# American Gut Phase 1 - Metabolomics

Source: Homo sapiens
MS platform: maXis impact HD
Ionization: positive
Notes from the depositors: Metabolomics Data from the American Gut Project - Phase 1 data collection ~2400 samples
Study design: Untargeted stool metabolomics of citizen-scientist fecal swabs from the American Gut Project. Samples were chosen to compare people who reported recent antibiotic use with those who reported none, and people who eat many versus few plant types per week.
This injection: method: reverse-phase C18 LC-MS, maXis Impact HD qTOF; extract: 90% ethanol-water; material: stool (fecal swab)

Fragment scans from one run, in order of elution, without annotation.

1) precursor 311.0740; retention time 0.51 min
109.026, Intensität 0.98
111.050, Intensität 1.00
115.040, Intensität 0.42
143.061, Intensität 0.69
149.048, Intensität 0.49
182.080, Intensität 0.76
185.010, Intensität 0.40
193.086, Intensität 0.53
209.008, Intensität 0.49
213.072, Intensität 0.62
222.106, Intensität 0.49
226.127, Intensität 0.56
231.015, Intensität 0.56
238.082, Intensität 0.53
243.150, Intensität 0.44
251.137, Intensität 0.53
257.075, Intensität 0.42
257.096, Intensität 0.64
267.987, Intensität 0.69
271.254, Intensität 0.51
288.046, Intensität 0.53
295.224, Intensität 0.67
309.103, Intensität 0.44

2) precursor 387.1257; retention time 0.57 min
115.959, Intensität 0.07
123.047, Intensität 0.05
138.978, Intensität 0.06
155.049, Intensität 0.05
167.068, Intensität 0.05
168.110, Intensität 0.07
173.040, Intensität 0.07
176.150, Intensität 0.07
178.091, Intensität 0.07
182.974, Intensität 0.05
200.101, Intensität 0.05
201.066, Intensität 0.08
202.951, Intensität 0.05
206.041, Intensität 0.05
207.030, Intensität 0.05
215.052, Intensität 0.06
236.873, Intensität 0.05
239.050, Intensität 0.05
240.149, Intensität 0.09
259.321, Intensität 0.08
281.103, Intensität 0.05
281.140, Intensität 0.05
296.158, Intensität 0.07
298.109, Intensität 0.05
303.174, Intensität 0.05
309.128, Intensität 0.07
311.045, Intensität 0.08
327.209, Intensität 0.06
328.142, Intensität 0.05
337.031, Intensität 0.06
367.088, Intensität 0.07
369.127, Intensität 0.07
370.164, Intensität 0.05
385.110, Intensität 0.17
385.264, Intensität 0.05
387.124, Intensität 1.00

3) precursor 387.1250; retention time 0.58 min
130.057, Intensität 0.04
140.066, Intensität 0.16
150.055, Intensität 0.04
160.101, Intensität 0.03
171.112, Intensität 0.03
182.106, Intensität 0.03
183.924, Intensität 0.04
184.987, Intensität 0.03
194.999, Intensität 0.03
202.168, Intensität 0.03
205.051, Intensität 0.04
206.085, Intensität 0.02
207.010, Intensität 0.04
219.033, Intensität 0.05
219.114, Intensität 0.06
247.084, Intensität 0.05
247.124, Intensität 0.03
265.103, Intensität 0.04
277.091, Intensität 0.04
278.115, Intensität 0.03
286.032, Intensität 0.03
295.079, Intensität 0.07
309.983, Intensität 0.03
314.123, Intensität 0.03
339.130, Intensität 0.03
346.023, Intensität 0.03
357.153, Intensität 0.03
359.239, Intensität 0.02
366.996, Intensität 0.04
367.084, Intensität 0.04
367.115, Intensität 0.03
371.184, Intensität 0.04
385.099, Intensität 0.14
385.189, Intensität 0.03
385.348, Intensität 0.04
387.126, Intensität 1.00

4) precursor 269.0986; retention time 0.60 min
81.032, Intensität 0.08
89.058, Intensität 0.07
95.048, Intensität 0.06
101.060, Intensität 0.10
104.908, Intensität 0.05
121.032, Intensität 0.08
153.103, Intensität 0.05
165.081, Intensität 0.08
165.101, Intensität 0.05
168.071, Intensität 0.06
182.070, Intensität 0.04
193.083, Intensität 0.08
205.099, Intensität 0.07
208.000, Intensität 0.13
209.042, Intensität 0.06
211.054, Intensität 0.15
221.097, Intensität 0.07
223.105, Intensität 0.07
229.104, Intensität 0.10
236.095, Intensität 0.05
253.082, Intensität 0.12
253.123, Intensität 0.07
269.098, Intensität 1.00

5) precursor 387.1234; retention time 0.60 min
115.038, Intensität 0.09
127.042, Intensität 0.08
140.067, Intensität 0.07
146.077, Intensität 0.11
147.083, Intensität 0.09
194.082, Intensität 0.10
213.003, Intensität 0.10
232.028, Intensität 0.07
237.072, Intensität 0.10
244.997, Intensität 0.07
255.139, Intensität 0.06
270.152, Intensität 0.10
271.121, Intensität 0.07
272.131, Intensität 0.07
275.980, Intensität 0.10
277.082, Intensität 0.05
277.923, Intensität 0.08
279.084, Intensität 0.08
279.145, Intensität 0.07
295.073, Intensität 0.06
313.043, Intensität 0.09
340.111, Intensität 0.05
342.654, Intensität 0.10
358.858, Intensität 0.05
367.169, Intensität 0.05
385.110, Intensität 0.25
385.181, Intensität 0.09
385.342, Intensität 0.07
387.127, Intensität 1.00

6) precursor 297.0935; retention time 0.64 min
81.034, Intensität 0.10
122.072, Intensität 0.11
147.055, Intensität 0.08
149.001, Intensität 0.07
164.028, Intensität 0.08
183.065, Intensität 0.09
185.089, Intensität 0.10
189.046, Intensität 0.06
194.093, Intensität 0.09
209.035, Intensität 0.08
225.072, Intensität 0.07
232.154, Intensität 0.11
232.807, Intensität 0.05
237.057, Intensität 0.04
239.245, Intensität 0.08
243.971, Intensität 0.08
247.021, Intensität 0.11
247.142, Intensität 0.04
249.959, Intensität 0.05
256.053, Intensität 0.05
260.209, Intensität 0.05
274.014, Intensität 0.05
295.133, Intensität 0.06
297.097, Intensität 1.00

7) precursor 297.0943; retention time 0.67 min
116.074, Intensität 0.05
132.078, Intensität 0.06
144.102, Intensität 0.06
152.070, Intensität 0.09
157.123, Intensität 0.08
178.049, Intensität 0.07
183.072, Intensität 0.07
184.096, Intensität 0.06
197.139, Intensität 0.08
206.056, Intensität 0.09
209.095, Intensität 0.08
211.104, Intensität 0.06
224.060, Intensität 0.05
229.070, Intensität 0.07
238.879, Intensität 0.10
286.909, Intensität 0.08
295.085, Intensität 0.28
295.139, Intensität 0.08
297.099, Intensität 1.00

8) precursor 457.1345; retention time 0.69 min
120.080, Intensität 0.05
166.085, Intensität 0.11
173.010, Intensität 0.07
210.055, Intensität 0.05
231.023, Intensität 0.08
244.118, Intensität 0.04
252.087, Intensität 0.06
295.050, Intensität 0.04
295.078, Intensität 0.08
298.092, Intensität 0.03
345.164, Intensität 0.05
355.071, Intensität 0.07
358.805, Intensität 0.04
382.949, Intensität 0.04
443.176, Intensität 0.05
454.764, Intensität 0.04
455.081, Intensität 0.05
455.117, Intensität 0.09
457.130, Intensität 1.00

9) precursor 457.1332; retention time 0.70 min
111.042, Intensität 0.05
130.087, Intensität 0.05
140.068, Intensität 0.04
153.022, Intensität 0.04
155.089, Intensität 0.03
158.956, Intensität 0.04
166.088, Intensität 0.07
186.991, Intensität 0.03
199.098, Intensität 0.03
209.041, Intensität 0.04
254.985, Intensität 0.08
257.132, Intensität 0.04
271.135, Intensität 0.04
284.061, Intensität 0.03
295.088, Intensität 0.05
296.086, Intensität 0.03
313.104, Intensität 0.07
315.907, Intensität 0.06
345.071, Intensität 0.04
355.105, Intensität 0.04
365.035, Intensität 0.06
408.306, Intensität 0.04
414.125, Intensität 0.05
435.107, Intensität 0.03
439.174, Intensität 0.03
455.113, Intensität 0.15
457.131, Intensität 1.00

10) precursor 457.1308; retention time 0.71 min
122.081, Intensität 0.05
166.086, Intensität 0.05
173.991, Intensität 0.05
182.090, Intensität 0.06
183.031, Intensität 0.04
184.095, Intensität 0.04
197.958, Intensität 0.05
224.985, Intensität 0.05
233.099, Intensität 0.06
236.978, Intensität 0.05
238.052, Intensität 0.06
240.073, Intensität 0.05
249.943, Intensität 0.04
271.066, Intensität 0.06
275.094, Intensität 0.05
277.038, Intensität 0.06
282.947, Intensität 0.06
283.048, Intensität 0.05
292.022, Intensität 0.06
296.113, Intensität 0.05
298.048, Intensität 0.05
313.138, Intensität 0.05
347.088, Intensität 0.09
359.093, Intensität 0.05
360.073, Intensität 0.07
366.135, Intensität 0.05
367.112, Intensität 0.07
390.109, Intensität 0.04
419.134, Intensität 0.04
430.154, Intensität 0.06
438.244, Intensität 0.07
454.119, Intensität 0.11
455.113, Intensität 0.05
455.169, Intensität 0.07
455.208, Intensität 0.05
457.135, Intensität 1.00

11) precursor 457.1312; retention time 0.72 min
112.047, Intensität 0.03
166.089, Intensität 0.03
221.935, Intensität 0.03
222.074, Intensität 0.05
224.026, Intensität 0.04
228.009, Intensität 0.04
250.064, Intensität 0.02
255.078, Intensität 0.03
265.984, Intensität 0.04
267.014, Intensität 0.03
273.039, Intensität 0.02
296.898, Intensität 0.03
297.977, Intensität 0.03
301.038, Intensität 0.02
311.163, Intensität 0.03
332.866, Intensität 0.04
347.085, Intensität 0.05
349.095, Intensität 0.03
356.046, Intensität 0.04
385.094, Intensität 0.03
386.120, Intensität 0.02
387.118, Intensität 0.03
408.040, Intensität 0.03
410.868, Intensität 0.03
419.163, Intensität 0.02
420.917, Intensität 0.03
428.999, Intensität 0.02
431.835, Intensität 0.03
440.200, Intensität 0.04
444.168, Intensität 0.02
451.964, Intensität 0.03
454.190, Intensität 0.03
455.108, Intensität 0.08
455.329, Intensität 0.03
457.133, Intensität 1.00

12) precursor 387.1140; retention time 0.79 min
81.071, Intensität 0.42
121.059, Intensität 0.40
127.036, Intensität 0.25
129.983, Intensität 0.40
140.066, Intensität 0.49
148.034, Intensität 0.26
161.044, Intensität 0.39
174.908, Intensität 0.29
182.082, Intensität 0.47
186.119, Intensität 0.31
196.076, Intensität 0.40
209.085, Intensität 0.27
233.982, Intensität 0.21
275.040, Intensität 0.26
275.842, Intensität 0.26
295.027, Intensität 0.27
295.079, Intensität 1.00
310.173, Intensität 0.22
340.099, Intensität 0.27
359.023, Intensität 0.34
367.231, Intensität 0.26
369.110, Intensität 0.26
385.126, Intensität 0.64
385.339, Intensität 0.38
